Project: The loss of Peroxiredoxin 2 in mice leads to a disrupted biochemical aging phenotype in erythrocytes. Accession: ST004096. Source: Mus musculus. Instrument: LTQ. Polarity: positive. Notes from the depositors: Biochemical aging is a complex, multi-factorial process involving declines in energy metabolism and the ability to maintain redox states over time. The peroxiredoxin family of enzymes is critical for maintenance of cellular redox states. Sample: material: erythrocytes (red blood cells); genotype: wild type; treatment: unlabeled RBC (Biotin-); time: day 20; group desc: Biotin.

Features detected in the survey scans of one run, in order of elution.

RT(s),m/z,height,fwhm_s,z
275,282.2,2.0e4,4,-
275,126.2,1.8e4,10,-
275,144.2,1.6e4,16,-
275,310.1,1.4e4,5,-
275,468.1,1.1e4,4,-
275,361.3,1.1e4,4,-
275,563.4,1.1e4,3,1
275,267.5,4.6e4,2,-
275,573.1,2.2e4,2,-
275,560.0,1.1e4,4,-
275,558.3,1.9e4,2,1
276,389.0,8.7e4,2,-
276,388.1,7.5e4,2,-
276,391.0,7.2e4,2,1
276,536.2,5.3e4,2,1
276,373.3,3.6e4,2,-
276,372.2,2.4e4,2,-
276,576.1,2.0e4,2,-
276,578.1,1.7e4,3,1
276,371.2,1.4e4,3,-
276,466.4,1.2e4,2,-
276,381.3,1.2e4,3,-
276,567.2,1.2e4,3,-
276,285.2,2.9e4,4,-
276,286.2,2.4e4,4,-
276,288.1,2.3e4,5,-
276,580.2,2.0e4,2,1
276,585.1,1.8e4,3,-
276,374.2,1.7e4,4,-
276,596.3,1.2e4,4,-
276,574.3,1.2e4,2,-
277,284.2,5.2e4,2,-
277,115.2,2.1e4,21,-
277,312.2,1.9e4,6,-
277,276.1,1.7e4,3,-
277,439.3,1.5e4,4,-
277,306.2,1.4e4,6,-
277,590.2,1.2e4,2,-
277,594.9,2.7e4,2,-
277,142.2,1.4e4,6,-
277,340.3,1.3e4,13,-
278,337.2,7.0e4,2,-
278,270.2,3.6e4,3,-
278,338.2,3.5e4,2,-
278,644.4,3.3e4,2,-
278,606.0,3.3e4,2,1
278,643.5,2.8e4,1,-
278,402.4,2.0e4,5,-
278,360.2,1.6e4,4,-
278,416.2,1.6e4,6,-
278,731.1,1.3e4,2,-
278,424.1,1.3e4,2,-
278,349.2,1.1e4,7,-
278,313.1,5.5e4,2,-
278,335.2,2.6e4,4,-
278,413.3,1.8e4,6,-
278,398.1,1.8e4,4,-
278,345.3,1.7e4,4,-
278,429.2,1.3e4,9,-
278,422.1,1.3e4,3,-
278,591.1,1.3e4,4,-
278,358.3,1.1e4,2,-
278,618.4,1.6e4,2,-
278,309.1,1.5e4,12,-
278,266.1,1.2e4,7,-
279,207.0,4.2e4,33,-
279,261.1,3.6e4,3,-
279,619.5,1.5e4,2,-
279,804.7,1.2e4,2,-
279,321.2,1.2e4,12,-
279,352.3,1.4e4,5,-
279,511.2,1.2e4,3,-
279,512.3,1.2e4,2,-
279,635.0,1.2e4,2,1
280,638.9,3.5e4,2,-
280,346.2,1.9e4,5,-
280,811.0,5.9e4,21,-
280,174.2,5.2e4,86,-
280,409.3,3.1e4,6,-
280,453.3,2.0e4,2,-
280,532.5,1.5e4,2,-
281,241.1,6.0e4,2,-
281,661.1,4.0e4,2,-
281,358.0,1.3e4,2,-
281,245.1,5.8e4,3,-
281,281.9,3.9e4,2,-
281,240.0,3.7e4,2,-
281,542.2,2.0e4,2,-
281,339.2,1.4e4,4,-
281,318.3,1.3e4,7,-
281,536.4,1.2e4,3,-
282,550.9,4.0e4,2,-
282,541.3,2.9e4,2,-
282,684.2,2.2e4,2,-
282,674.3,1.7e4,3,1
282,679.1,1.6e4,2,-
282,370.2,1.3e4,7,-
282,534.4,1.1e4,3,-
282,683.5,2.2e4,2,-
282,685.7,1.8e4,3,-
282,317.3,1.8e4,3,-
282,405.3,1.2e4,7,-
282,555.4,1.1e4,3,-
282,694.1,4.2e4,2,1
282,559.9,2.9e4,2,-
282,550.1,2.8e4,2,-
282,691.2,1.4e4,1,-
283,567.8,7.4e4,2,-
283,568.7,4.5e4,2,-
283,576.5,3.8e4,3,-
283,705.2,3.4e4,2,1
283,700.9,2.7e4,2,-
283,711.8,2.1e4,2,-
283,707.2,1.4e4,3,-
283,547.5,1.4e4,5,-
283,342.3,1.3e4,2,-
283,565.3,1.3e4,2,-
283,554.2,1.1e4,1,-
283,577.6,7.6e4,2,-
283,576.7,7.5e4,3,-
283,578.5,5.3e4,2,-
283,716.1,4.3e4,1,-
283,565.8,2.1e4,3,-
283,343.2,1.8e4,3,-
283,572.3,1.8e4,3,-
283,564.5,1.4e4,2,-
283,703.4,1.2e4,2,-
283,363.1,1.2e4,5,-
284,440.1,8.5e4,3,1
284,586.3,8.4e4,3,1
284,548.3,4.9e4,4,-
284,412.2,4.5e4,8,-
284,727.1,3.0e4,2,-
284,566.3,2.4e4,4,-
284,571.5,1.7e4,2,-
284,722.8,1.5e4,2,-
284,369.3,1.3e4,3,-
284,416.4,1.3e4,3,-
284,347.2,1.1e4,5,-
284,585.2,6.1e4,3,-
284,445.3,5.4e4,3,1
284,590.7,4.0e4,1,-
284,738.1,3.4e4,2,1
284,583.7,2.3e4,3,-
284,589.2,2.0e4,2,-
284,423.2,1.3e4,5,-
284,467.1,1.1e4,3,-
284,596.2,6.2e4,1,-
284,749.2,5.1e4,2,-
284,740.6,2.9e4,2,1
284,592.9,2.6e4,3,-
284,729.2,1.8e4,2,-
284,385.4,1.7e4,7,-
284,461.4,1.7e4,2,-
284,433.4,1.5e4,5,-
284,365.2,1.3e4,10,-
284,746.9,1.2e4,2,-
284,505.4,1.1e4,5,-
285,489.3,6.9e4,2,1
285,609.3,4.2e4,1,-
285,599.3,3.4e4,1,-
285,608.1,3.0e4,3,-
285,597.7,2.6e4,1,-
285,514.4,1.5e4,5,-
285,736.2,1.3e4,2,-
285,606.9,4.5e4,2,-
285,756.0,3.8e4,2,-
285,762.9,2.8e4,1,-
285,767.4,2.4e4,3,1
285,503.2,1.5e4,2,-
285,623.9,1.3e4,4,-
286,617.1,6.3e4,2,-
286,771.1,6.1e4,2,-
286,625.9,5.3e4,2,-
286,782.1,4.9e4,2,-
286,610.2,4.7e4,3,-
286,619.3,4.7e4,2,-
286,618.3,4.6e4,2,-
286,616.3,2.8e4,3,-
286,623.3,2.7e4,3,-
286,773.2,2.7e4,2,-
286,615.6,2.6e4,2,-
286,784.2,2.5e4,3,-
286,510.7,2.3e4,5,-
286,425.5,2.0e4,5,-
286,520.0,1.9e4,3,-
286,758.1,1.9e4,3,-
286,515.3,1.5e4,2,-
286,390.4,1.3e4,7,-
286,291.2,1.2e4,4,-
286,468.1,1.2e4,6,-
286,634.7,8.1e4,1,1
286,528.3,7.8e4,3,1
286,535.8,7.3e4,3,-
286,536.7,5.0e4,2,-
286,533.5,5.0e4,3,-
286,804.1,4.4e4,2,1
286,525.4,3.4e4,2,1
286,632.3,2.9e4,2,-
286,769.5,2.7e4,3,-
286,145.1,2.4e4,12,-
286,517.8,1.5e4,5,-
286,534.7,7.8e4,2,-
286,793.2,7.4e4,2,1
286,636.8,7.1e4,2,-
286,307.2,5.2e4,2,-
286,627.9,4.9e4,2,-
286,633.3,4.5e4,2,-
286,789.0,2.3e4,2,-
286,517.5,2.0e4,2,-
286,522.9,1.6e4,5,-
286,368.3,1.3e4,4,-
287,188.1,7.2e4,2,-
287,642.2,6.6e4,2,-
287,643.5,6.6e4,3,-
287,315.2,5.7e4,2,-
287,810.5,4.9e4,3,-
287,655.3,4.8e4,2,-
287,546.7,4.1e4,2,-
287,815.4,6.6e4,2,-
287,555.1,5.9e4,2,-
287,554.0,5.3e4,2,-
287,827.6,4.4e4,3,-
287,552.2,4.3e4,2,-
287,654.1,4.0e4,2,-
287,821.8,3.8e4,2,-
287,260.1,3.4e4,3,-
287,806.3,3.2e4,3,1
287,193.2,2.5e4,8,-
288,659.8,8.7e4,3,-
288,828.5,5.6e4,1,-
288,836.9,4.8e4,2,-
288,159.2,3.3e4,15,-
288,834.4,3.0e4,3,-
288,506.4,1.1e4,3,-
288,668.4,8.3e4,2,-
288,848.2,7.2e4,2,-
288,680.8,7.2e4,2,-
288,860.5,6.8e4,2,-
288,575.9,6.6e4,2,-
288,850.9,2.8e4,2,-
288,835.3,2.6e4,2,-
288,844.2,2.2e4,2,-
288,842.4,2.0e4,2,-
288,333.1,1.7e4,2,-
288,293.3,1.6e4,3,-
288,435.1,1.3e4,5,-
288,439.3,1.3e4,6,-
288,370.3,1.1e4,2,-
288,433.2,1.1e4,3,-
288,689.6,8.3e4,2,-
288,576.3,7.9e4,2,-
288,686.1,6.3e4,2,-
288,272.2,5.6e4,2,-
288,592.4,4.3e4,3,-
288,582.4,4.0e4,3,-
288,859.0,3.7e4,3,-
288,266.2,3.5e4,2,-
288,850.4,3.4e4,4,-
288,855.0,3.4e4,2,-
288,846.5,2.8e4,2,-
288,413.2,2.0e4,8,-
288,238.2,2.0e4,7,-
288,311.7,1.9e4,4,-
289,892.2,7.2e4,2,-
289,590.4,6.5e4,2,-
289,577.3,5.8e4,3,-
289,872.7,4.7e4,2,-
289,871.4,3.8e4,2,-
289,887.8,3.0e4,2,-
289,408.5,2.8e4,11,-
289,570.3,2.6e4,2,-
289,519.4,1.7e4,2,-
289,422.7,1.1e4,2,-
289,373.3,1.1e4,5,-
289,698.3,7.1e4,3,-
289,707.3,5.7e4,2,-
289,965.7,1.1e4,4,-
290,737.3,7.5e4,3,-
290,584.7,4.6e4,4,-
290,604.4,4.3e4,4,-
290,716.2,3.3e4,2,-
290,134.3,3.0e4,7,-
290,521.8,2.0e4,4,-
290,524.3,1.7e4,2,-
290,921.8,1.7e4,2,-
290,621.8,8.3e4,2,-
290,641.9,7.4e4,3,-
290,228.2,7.3e4,3,-
290,549.1,6.9e4,3,-
290,936.4,5.5e4,2,-
290,538.3,2.6e4,3,-
290,539.4,1.9e4,4,-
290,154.2,1.7e4,5,-
290,649.3,8.6e4,2,-
290,636.4,8.1e4,2,-
290,550.8,8.0e4,1,-
290,650.2,7.6e4,4,-
290,633.4,7.0e4,2,-
290,756.6,5.5e4,2,-
290,747.9,5.4e4,2,-
290,553.3,4.2e4,2,-
290,282.2,3.0e4,2,-
290,522.4,2.8e4,3,-
290,548.3,2.4e4,4,-
291,664.1,8.4e4,1,-
291,643.8,7.1e4,3,-
291,793.2,6.4e4,2,-
291,640.8,6.2e4,2,-
291,767.8,4.6e4,3,1
291,669.2,4.6e4,6,-
291,805.8,4.2e4,2,-
291,544.4,4.1e4,3,-
291,559.5,3.9e4,3,-
291,786.9,1.9e4,2,-
291,568.8,8.6e4,3,-
291,671.3,8.6e4,2,-
291,814.9,8.3e4,3,1
291,796.7,8.0e4,2,-
291,526.0,8.0e4,3,1
291,663.1,7.2e4,2,-
291,658.7,6.6e4,1,-
291,798.6,5.7e4,2,-
291,665.8,5.5e4,2,-
291,651.1,5.3e4,3,-
291,670.2,5.2e4,2,-
291,572.0,5.2e4,3,-
291,565.4,4.1e4,2,-
291,808.0,2.5e4,3,-
291,800.8,2.4e4,3,-
291,506.4,1.2e4,3,-
292,693.7,8.4e4,2,1
292,814.2,7.9e4,2,-
292,593.1,7.6e4,2,-
292,832.0,7.0e4,2,1
292,577.9,6.9e4,3,1
292,680.3,5.9e4,2,-
292,588.5,5.6e4,2,-
292,590.5,4.1e4,2,-
292,834.2,4.1e4,3,-
292,809.0,3.7e4,2,-
292,526.2,2.9e4,3,1
292,856.5,1.3e4,5,-
292,550.4,1.2e4,2,-
292,619.3,7.0e4,2,-
292,625.4,5.6e4,2,-
292,712.3,4.1e4,1,-
292,842.7,3.0e4,2,-
292,691.6,2.9e4,2,-
292,585.7,1.6e4,2,-
292,706.0,1.6e4,2,-
292,713.6,2.7e4,1,-
292,730.0,2.6e4,3,-
292,858.1,2.1e4,2,-
292,646.1,1.6e4,2,-
292,350.3,1.3e4,4,-
292,877.8,1.2e4,4,-
292,470.3,1.2e4,5,-
292,837.5,1.1e4,4,-
293,290.3,6.0e4,2,-
293,498.3,4.3e4,2,-
293,503.3,4.1e4,2,-
293,810.3,3.7e4,3,-
293,644.2,2.6e4,2,-
293,656.2,2.5e4,3,-
293,872.5,1.1e4,2,-
293,571.1,1.6e4,2,-
294,614.7,1.0e4,4,-
294,488.3,1.9e4,3,-
294,129.1,6.6e4,55,-
294,409.2,3.7e4,9,-
294,412.8,2.8e4,5,-
294,415.6,2.0e4,2,-
294,588.1,1.4e4,4,1
294,320.1,1.2e4,6,-
295,201.0,8.1e4,18,-
295,218.1,7.8e4,2,-
295,404.0,6.4e4,2,1
295,810.0,2.4e4,4,-
295,642.0,2.7e4,2,-
295,132.2,1.8e4,10,-
295,122.3,1.4e4,3,-
295,627.4,1.1e4,5,-
296,227.2,4.9e4,6,-
296,262.0,4.6e4,2,-
296,267.2,3.1e4,3,-
296,240.1,3.1e4,10,-
296,312.4,2.1e4,6,-
296,526.2,2.1e4,3,-
296,621.3,1.8e4,2,-
296,510.2,1.5e4,3,-
296,585.3,1.3e4,3,-
296,827.9,1.1e4,5,-
296,632.2,1.1e4,4,-
296,304.3,7.2e4,2,-
296,333.1,3.2e4,2,-
296,636.5,2.6e4,2,-
296,416.2,2.3e4,4,-
296,660.2,1.6e4,4,-
296,481.2,1.5e4,2,-
